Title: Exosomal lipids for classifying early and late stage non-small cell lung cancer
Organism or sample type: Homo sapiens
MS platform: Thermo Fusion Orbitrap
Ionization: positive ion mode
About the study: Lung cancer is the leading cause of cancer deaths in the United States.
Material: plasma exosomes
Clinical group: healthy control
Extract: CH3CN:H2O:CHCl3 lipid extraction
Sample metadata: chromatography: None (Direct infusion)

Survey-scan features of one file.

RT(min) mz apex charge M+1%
4.13 224.071 6.3e2 - -
4.13 219.138 6.2e2 - -
4.13 223.096 6.0e2 - -
4.13 241.216 6.0e2 - -
4.13 197.190 5.9e2 - -
4.13 183.102 5.8e2 - -
4.13 327.008 5.7e2 - -
4.13 171.081 5.6e2 - -
4.13 191.143 5.6e2 - -
4.13 283.300 5.6e2 - -
4.13 741.195 5.3e2 - -
4.13 296.944 5.2e2 - -
4.13 211.075 5.2e2 - -
4.13 202.184 4.5e2 - -
4.13 227.022 4.4e2 - -
4.13 259.206 4.0e2 - -
4.13 181.088 3.9e2 - -
4.13 183.138 3.9e2 - -
4.13 181.159 3.4e2 - -
4.13 202.066 3.2e2 - -
4.13 187.415 2.6e2 - -
4.13 301.058 2.4e2 - -
4.23 203.085 7.3e4 - -
4.23 1203.386 9.6e2 - -
4.23 202.047 4.0e2 - -
4.33 215.073 2.2e3 1 20
4.33 216.081 1.2e3 - -
4.33 1203.618 1.1e3 - -
4.33 1203.634 6.5e2 - -
4.33 202.047 3.4e2 - -
4.43 202.078 7.6e5 1 0
4.43 204.093 1.0e4 - -
4.43 190.065 1.1e3 - -
4.43 1203.665 6.0e2 - -
4.53 202.078 7.8e5 1 0
4.53 189.070 5.1e3 - -
4.53 201.070 2.4e3 - -
4.53 205.092 1.3e3 - -
4.53 214.065 1.2e3 - -
4.53 206.109 7.7e2 - -
